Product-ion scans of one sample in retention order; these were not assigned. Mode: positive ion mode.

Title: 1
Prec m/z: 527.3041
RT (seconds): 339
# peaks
[136.0473] 37
[143.0836] 37
[145.0998] 28
[173.1338] 31
[206.1262] 30
[213.0639] 31
[219.0666] 40
[225.9986] 41
[266.0690] 34
[274.9160] 34
[285.1195] 33
[343.1451] 28
[356.2070] 30
[362.8826] 39
[373.2254] 34
[381.2266] 33
[397.9955] 32
[413.0922] 29
[425.1519] 30
[429.2488] 33
[433.2287] 27
[439.2476] 27
[449.1969] 33
[470.2840] 29
[481.3277] 28
[487.2445] 27
[509.3150] 41
[525.3159] 100
$$$$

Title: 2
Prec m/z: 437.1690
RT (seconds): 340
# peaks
[101.0593] 56
[121.0992] 69
[158.9683] 58
[169.0730] 86
[177.0048] 68
[187.0759] 49
[197.0930] 100
[206.1151] 49
[238.9977] 51
[240.8844] 51
[257.1086] 70
[275.0023] 52
[277.0026] 82
[288.1660] 59
[302.8795] 69
[303.1175] 73
[305.0898] 59
[328.1790] 65
[355.9260] 67
[374.3958] 62
[391.1019] 53
[396.8495] 55
[397.2302] 58
[406.1849] 55
[417.2818] 49
[420.2058] 50
[434.2697] 49
[435.3030] 51
$$$$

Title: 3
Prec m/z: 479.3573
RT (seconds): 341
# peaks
[98.0598] 10
[109.1023] 12
[114.0529] 17
[116.0717] 84
[117.0744] 11
[133.1000] 14
[135.0813] 8
[147.0787] 8
[149.1322] 11
[158.0826] 81
[159.0853] 23
[171.1211] 12
[177.0500] 7
[204.1769] 7
[216.1256] 7
[217.1528] 7
[217.1948] 8
[218.1520] 7
[245.2260] 8
[287.1738] 8
[287.2400] 9
[291.1197] 7
[376.3217] 18
[402.3002] 32
[403.2946] 10
[420.3127] 100
[421.3125] 18
[461.3687] 9
$$$$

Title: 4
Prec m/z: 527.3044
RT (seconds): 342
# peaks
[149.0170] 45
[153.0550] 48
[171.1159] 60
[219.1349] 41
[223.1182] 46
[237.1371] 53
[245.1442] 44
[255.0769] 54
[313.1941] 42
[324.8887] 50
[336.1626] 44
[340.2581] 54
[355.1720] 46
[362.1181] 42
[373.1931] 44
[406.1492] 48
[440.2169] 54
[445.2881] 44
[451.2757] 45
[453.1590] 49
[462.8185] 42
[481.3221] 41
[488.7713] 48
[507.3178] 74
[509.3378] 76
[510.3255] 79
[521.7816] 42
[525.3181] 100
$$$$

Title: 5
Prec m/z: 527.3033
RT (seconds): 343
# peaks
[135.1158] 21
[169.1013] 19
[174.0778] 19
[184.0808] 25
[203.1824] 23
[215.0907] 26
[229.0546] 23
[247.0732] 21
[250.0067] 21
[260.1970] 23
[262.0719] 22
[275.1472] 20
[276.1980] 26
[294.8800] 20
[295.1931] 19
[296.1561] 23
[326.8424] 22
[345.1463] 19
[356.1997] 30
[379.1778] 22
[427.8976] 21
[457.8515] 20
[465.3212] 19
[483.3528] 19
[485.3619] 22
[509.3068] 22
[518.3087] 19
[525.3214] 100
$$$$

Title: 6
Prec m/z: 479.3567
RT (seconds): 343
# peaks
[116.0706] 100
[117.0684] 32
[123.0794] 45
[133.1015] 29
[151.1501] 44
[158.0786] 98
[175.1587] 38
[187.0784] 33
[194.9361] 33
[269.1098] 38
[269.2372] 33
[288.0913] 46
[292.0673] 39
[300.1285] 34
[304.2627] 29
[309.1247] 29
[334.1653] 33
[355.2350] 31
[370.9223] 44
[385.1849] 33
[402.3098] 42
[418.1965] 29
[420.3108] 52
[421.2504] 31
[421.3189] 61
[422.2967] 31
[445.3040] 29
[477.3106] 30
$$$$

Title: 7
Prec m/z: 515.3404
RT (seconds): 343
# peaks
[97.0681] 10
[107.0163] 12
[107.9655] 8
[122.1085] 10
[129.9904] 13
[139.0747] 11
[166.0587] 9
[169.0444] 10
[176.1135] 11
[184.0715] 10
[203.1786] 11
[277.1706] 10
[294.8663] 9
[300.1906] 9
[303.1979] 10
[320.2379] 11
[328.1173] 9
[332.8931] 11
[339.2376] 10
[341.1280] 9
[354.2455] 9
[388.9398] 9
[410.1408] 9
[427.2351] 10
[473.3362] 11
[499.3736] 10
[512.3237] 9
[513.3524] 100
$$$$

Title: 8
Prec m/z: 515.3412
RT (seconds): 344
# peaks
[104.1053] 14
[107.0820] 5
[149.1356] 5
[172.0642] 5
[173.0969] 6
[181.0331] 6
[184.0726] 5
[185.0665] 6
[198.0575] 5
[203.1821] 5
[243.2059] 6
[258.1077] 9
[260.1933] 6
[277.1706] 5
[278.2121] 7
[288.9190] 6
[292.0362] 7
[298.2003] 6
[332.1402] 5
[345.2405] 6
[390.6523] 6
[412.1416] 5
[425.2991] 6
[429.3026] 9
[453.2987] 7
[495.3517] 8
[500.4188] 6
[513.3563] 100
$$$$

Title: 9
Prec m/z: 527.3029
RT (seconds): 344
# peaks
[97.0797] 16
[107.9632] 14
[118.0478] 16
[124.9884] 13
[139.0791] 16
[150.1483] 16
[173.0812] 13
[184.0727] 28
[224.9232] 15
[242.1084] 14
[247.2073] 20
[279.1124] 16
[288.9308] 16
[313.2246] 15
[330.2472] 14
[367.1140] 21
[380.0535] 13
[402.1747] 14
[404.8011] 15
[412.8773] 13
[424.8067] 14
[445.2108] 15
[448.0793] 16
[457.9832] 14
[472.1411] 15
[483.3333] 14
[485.2559] 13
[525.3190] 100
$$$$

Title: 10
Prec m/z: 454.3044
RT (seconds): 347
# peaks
[99.0466] 9
[104.1079] 100
[105.1119] 10
[107.9654] 9
[122.0689] 11
[125.0004] 31
[131.0202] 9
[155.0752] 12
[156.0880] 10
[166.0638] 9
[181.1645] 10
[184.0729] 97
[189.0132] 11
[224.9227] 13
[239.1327] 8
[246.9885] 10
[248.9975] 9
[255.0921] 9
[279.0129] 8
[311.2485] 8
[341.9590] 9
[353.3206] 9
[396.2780] 10
[396.3140] 11
[397.3008] 8
[417.2404] 9
[434.1114] 8
[452.3235] 8
$$$$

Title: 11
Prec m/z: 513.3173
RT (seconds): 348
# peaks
[91.0545] 28
[117.0695] 34
[123.1177] 33
[151.1769] 29
[169.1012] 33
[183.1144] 26
[245.1061] 27
[256.9007] 31
[286.1891] 30
[296.1764] 29
[299.9697] 27
[302.2178] 30
[311.2450] 27
[345.2397] 100
[346.2424] 28
[349.0764] 29
[373.2310] 97
[393.3163] 33
[429.2157] 30
[429.2929] 55
[453.2993] 74
[454.2991] 28
[468.3869] 31
[497.1299] 38
[510.3557] 32
[511.2811] 36
[511.3331] 54
[511.3963] 28
$$$$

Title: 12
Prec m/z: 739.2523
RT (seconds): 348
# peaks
[133.0853] 24
[163.1454] 21
[223.1295] 21
[265.9684] 27
[299.0742] 23
[307.2693] 23
[309.3135] 23
[392.1016] 25
[397.9041] 22
[407.1835] 20
[439.8567] 25
[447.0525] 21
[454.8583] 25
[467.0399] 100
[467.0957] 23
[468.0434] 26
[468.7704] 22
[483.0363] 25
[526.1627] 19
[576.3766] 19
[604.8522] 22
[645.8807] 22
[664.3249] 20
[673.1924] 23
[698.3848] 23
[704.4197] 24
[717.8787] 22
[737.4301] 24
$$$$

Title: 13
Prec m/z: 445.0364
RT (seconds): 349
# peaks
[141.9550] 9
[153.1359] 10
[156.0333] 15
[169.0495] 14
[177.0972] 9
[185.0417] 48
[186.0236] 10
[189.1637] 13
[203.0493] 13
[216.1513] 11
[237.1461] 11
[245.0812] 11
[252.1825] 11
[269.1194] 10
[319.1382] 10
[320.1736] 10
[325.1175] 10
[329.0840] 10
[343.1082] 10
[347.0937] 48
[349.0912] 9
[363.6791] 10
[365.1028] 100
[366.1117] 11
[381.1955] 10
[385.3113] 11
[414.1404] 11
[443.1393] 10
$$$$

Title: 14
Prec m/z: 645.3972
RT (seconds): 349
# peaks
[96.0882] 89
[104.1076] 90
[107.9663] 70
[109.0309] 100
[123.1178] 68
[133.9845] 65
[221.1570] 72
[236.9220] 68
[243.1285] 70
[288.9362] 59
[311.1082] 69
[312.2571] 62
[320.8221] 72
[343.1819] 59
[359.2296] 75
[375.1811] 77
[392.0228] 85
[403.0377] 63
[445.8288] 68
[484.8225] 90
[493.8606] 80
[499.3823] 87
[505.3237] 76
[546.4592] 61
[547.2318] 63
[553.8159] 68
[627.4370] 61
[643.3140] 62
$$$$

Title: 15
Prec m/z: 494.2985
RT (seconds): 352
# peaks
[104.1082] 20
[113.0592] 13
[143.1048] 14
[184.0733] 100
[206.9897] 13
[209.0995] 12
[225.1135] 12
[227.0526] 18
[233.0959] 12
[251.0962] 14
[266.2798] 13
[267.0760] 12
[275.0246] 16
[310.1046] 11
[311.2517] 12
[342.2015] 16
[355.9662] 14
[358.2001] 11
[368.7745] 15
[378.2244] 17
[385.2429] 11
[405.2297] 13
[405.7827] 11
[407.2875] 11
[455.3010] 11
[457.3271] 11
[475.3205] 13
[491.3379] 11
$$$$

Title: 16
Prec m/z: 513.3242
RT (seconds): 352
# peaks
[104.1086] 81
[107.0853] 42
[109.0994] 34
[115.0507] 35
[123.0403] 35
[161.0952] 36
[161.1356] 44
[169.1217] 41
[185.0854] 38
[210.9107] 34
[238.1517] 45
[260.2034] 61
[271.2094] 44
[272.8637] 35
[305.1064] 37
[308.9317] 36
[318.0898] 42
[336.9170] 46
[348.1619] 37
[365.2631] 34
[425.2293] 37
[453.2971] 38
[457.2209] 36
[495.3415] 63
[497.3735] 38
[511.2845] 100
[511.3325] 72
[511.8039] 49
$$$$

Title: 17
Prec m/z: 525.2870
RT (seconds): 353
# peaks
[128.9309] 66
[133.1040] 82
[133.9296] 61
[158.9609] 67
[159.1232] 78
[165.1217] 81
[175.1485] 96
[178.1108] 64
[185.1267] 79
[203.1403] 96
[203.1800] 66
[253.0847] 88
[307.1236] 69
[308.2267] 97
[309.1148] 81
[357.2341] 81
[378.9035] 69
[381.1897] 82
[385.2599] 69
[395.2537] 91
[407.2328] 69
[423.3575] 69
[483.3481] 63
[485.2489] 67
[507.1743] 66
[509.3297] 100
[511.2701] 75
[522.3273] 66
$$$$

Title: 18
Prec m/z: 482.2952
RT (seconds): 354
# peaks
[104.1065] 50
[105.1001] 16
[105.1136] 20
[123.0803] 16
[137.0916] 14
[152.0027] 16
[165.0908] 14
[167.0887] 21
[175.0665] 16
[184.0737] 100
[224.0135] 14
[232.9323] 18
[247.0482] 16
[251.1882] 13
[258.1111] 16
[259.9338] 16
[283.1740] 17
[284.8610] 17
[299.2479] 25
[311.1821] 15
[323.1864] 16
[365.1002] 14
[368.6835] 15
[376.1766] 17
[441.4612] 18
[463.2586] 14
[464.9436] 16
[465.2097] 16
$$$$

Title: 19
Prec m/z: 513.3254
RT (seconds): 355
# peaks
[147.1179] 28
[149.1307] 25
[151.0764] 20
[153.0520] 27
[157.0391] 21
[166.0867] 21
[173.0916] 21
[204.0880] 27
[215.1428] 23
[223.1709] 21
[224.1024] 33
[226.1269] 27
[226.9447] 21
[275.2061] 21
[280.1668] 21
[281.1676] 25
[295.1119] 22
[309.1172] 22
[311.1429] 24
[324.1991] 20
[335.2315] 21
[379.2663] 20
[453.2209] 25
[453.2629] 20
[495.2675] 29
[503.3209] 23
[511.2914] 100
[511.3372] 79
$$$$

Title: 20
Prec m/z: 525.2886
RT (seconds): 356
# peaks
[101.0630] 100
[105.1080] 58
[123.0779] 55
[141.1451] 64
[145.1044] 61
[161.1356] 68
[165.1672] 63
[166.0636] 68
[174.0565] 54
[220.9289] 56
[241.1216] 62
[260.9547] 58
[266.9394] 58
[289.1592] 55
[314.2292] 74
[327.2018] 70
[338.1382] 54
[340.9473] 60
[358.1587] 67
[368.1786] 61
[401.1696] 52
[424.2286] 60
[445.0765] 60
[459.2273] 56
[465.3033] 55
[483.1539] 58
[506.1690] 62
[523.4175] 56
$$$$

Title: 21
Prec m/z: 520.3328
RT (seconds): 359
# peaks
[141.0722] 53
[153.0549] 57
[159.0887] 75
[160.0894] 43
[174.0964] 60
[184.0832] 45
[187.1385] 54
[200.9421] 52
[201.1622] 45
[235.1307] 60
[236.1470] 100
[246.9264] 63
[258.0397] 50
[279.1531] 66
[324.8992] 50
[380.0468] 65
[415.2898] 50
[431.9752] 75
[435.2408] 46
[459.2285] 43
[464.2148] 44
[476.2682] 64
[503.3803] 47
[513.0893] 48
[517.3864] 48
[517.4532] 44
[518.2141] 50
[518.8259] 49
$$$$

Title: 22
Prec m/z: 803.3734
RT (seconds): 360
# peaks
[107.9650] 18
[167.0730] 20
[175.9574] 18
[269.0623] 30
[311.1429] 26
[311.2091] 16
[327.9114] 22
[333.1577] 15
[334.9838] 16
[335.0202] 15
[336.2854] 15
[343.0677] 20
[361.0718] 100
[362.0785] 19
[363.0869] 18
[379.0704] 14
[379.0959] 31
[425.3566] 15
[426.8684] 15
[449.3314] 18
[460.8750] 16
[489.1560] 16
[534.3101] 14
[591.2730] 17
[675.3777] 18
[731.3727] 17
[737.8889] 21
[769.3342] 16
$$$$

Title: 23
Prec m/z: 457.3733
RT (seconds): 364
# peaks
[75.0462] 10
[95.0862] 9
[111.1190] 12
[112.0744] 10
[114.0520] 18
[116.0712] 90
[117.0737] 11
[123.1201] 9
[143.0885] 9
[147.0145] 10
[158.0815] 50
[162.1455] 12
[191.1783] 9
[194.9362] 10
[217.1563] 9
[231.1589] 9
[239.0191] 10
[247.2454] 13
[265.2544] 21
[267.0798] 11
[362.3157] 9
[380.3179] 47
[381.3184] 22
[382.3246] 16
[398.3258] 100
[399.3260] 34
[417.2327] 14
[439.3942] 11
$$$$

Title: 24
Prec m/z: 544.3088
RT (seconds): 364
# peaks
[60.0125] 6
[91.0565] 5
[104.1076] 40
[105.1109] 8
[107.0864] 5
[113.0595] 6
[124.9994] 13
[155.0655] 5
[163.9702] 5
[165.1266] 5
[184.0742] 100
[185.0758] 11
[191.1068] 5
[204.0913] 5
[206.0721] 6
[219.1110] 6
[235.1488] 6
[259.1708] 5
[312.9611] 5
[318.2184] 5
[319.1847] 5
[361.2745] 7
[379.1199] 5
[420.3053] 5
[435.7097] 6
[483.2461] 9
[511.3206] 5
[526.3384] 8
$$$$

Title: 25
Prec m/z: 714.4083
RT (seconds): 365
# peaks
[110.0638] 12
[120.0607] 17
[158.9679] 15
[226.9522] 11
[249.1921] 14
[263.1327] 11
[277.1643] 12
[334.2486] 11
[348.1919] 12
[355.2010] 11
[403.2054] 11
[424.2986] 13
[443.2984] 11
[513.3677] 11
[546.3846] 11
[574.3904] 11
[591.3883] 13
[592.3918] 11
[593.2300] 11
[624.3399] 11
[627.9503] 11
[643.2834] 11
[671.4308] 21
[688.4494] 100
[689.4531] 23
[690.4318] 16
[690.4742] 20
[711.4144] 11
$$$$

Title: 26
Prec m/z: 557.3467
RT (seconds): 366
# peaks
[104.1046] 42
[119.0490] 36
[141.0530] 47
[185.0883] 58
[203.1312] 39
[205.0930] 44
[219.1313] 48
[223.1295] 38
[258.1366] 35
[259.1416] 36
[282.9089] 35
[287.0078] 47
[287.1561] 45
[320.0916] 37
[358.9164] 48
[387.2498] 35
[403.2253] 36
[404.9696] 40
[415.2334] 41
[425.8413] 38
[430.1934] 36
[497.2141] 35
[497.3510] 100
[527.3455] 37
[534.2783] 44
[537.3286] 39
[554.3684] 46
[555.3600] 65
$$$$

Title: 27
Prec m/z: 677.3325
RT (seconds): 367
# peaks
[262.9001] 61
[299.1943] 63
[309.1871] 45
[319.1805] 45
[325.0345] 57
[345.0939] 75
[347.1451] 45
[356.8454] 51
[371.2245] 56
[379.1112] 61
[401.3449] 50
[408.8593] 55
[430.8661] 68
[462.3201] 58
[464.1963] 48
[495.3117] 60
[505.1576] 46
[517.0896] 75
[530.3015] 56
[532.7241] 100
[539.7151] 58
[553.2299] 49
[567.2577] 45
[586.2700] 45
[603.0908] 48
[615.3973] 45
[637.3957] 70
[643.8231] 56
$$$$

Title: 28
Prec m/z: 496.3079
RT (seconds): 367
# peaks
[95.0880] 10
[101.0570] 9
[104.1072] 19
[120.8624] 9
[124.9972] 10
[132.0609] 10
[159.0773] 11
[168.0790] 11
[177.0255] 10
[184.0725] 100
[184.1058] 12
[185.0754] 22
[191.0679] 11
[231.0676] 10
[236.1463] 13
[239.2340] 10
[253.1882] 9
[258.1204] 9
[327.1225] 11
[328.9283] 10
[329.2388] 10
[346.7892] 11
[363.1806] 12
[375.1729] 11
[413.3078] 9
[437.2846] 11
[452.2807] 11
[494.3068] 11
$$$$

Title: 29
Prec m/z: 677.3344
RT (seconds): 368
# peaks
[109.0661] 76
[142.9358] 88
[209.0305] 92
[259.2087] 81
[262.0811] 76
[278.9662] 76
[324.1848] 89
[356.9921] 76
[364.1989] 88
[370.1402] 100
[390.2001] 60
[402.2306] 82
[406.8578] 75
[413.1604] 74
[415.0720] 64
[423.3559] 68
[447.2456] 71
[457.1569] 62
[475.9152] 74
[479.8306] 61
[480.8643] 65
[486.1551] 62
[515.3140] 82
[586.2942] 68
[601.3326] 61
[610.2869] 74
[612.4274] 65
[669.8395] 74
$$$$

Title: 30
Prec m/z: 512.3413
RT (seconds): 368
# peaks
[104.1074] 100
[105.0693] 20
[139.0392] 19
[163.1426] 17
[174.9320] 20
[184.0722] 43
[198.0939] 18
[255.2685] 16
[273.1038] 19
[291.1696] 20
[305.2281] 16
[312.1477] 17
[328.2411] 21
[345.2374] 52
[370.2091] 21
[373.2344] 19
[413.2332] 21
[414.2088] 20
[429.2916] 37
[435.1814] 17
[439.2988] 16
[453.3226] 17
[454.1111] 18
[464.3422] 17
[469.3106] 17
[474.3058] 17
[476.2929] 20
[509.4115] 16
$$$$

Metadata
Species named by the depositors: Scleractinia
Acquired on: maXis
Preparation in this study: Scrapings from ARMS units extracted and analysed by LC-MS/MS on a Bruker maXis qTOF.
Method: maXis qTOF LC-MS
Material: ARMS unit scrapings
Setting: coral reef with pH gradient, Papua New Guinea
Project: Papua New Guinea pH gradient ARMS
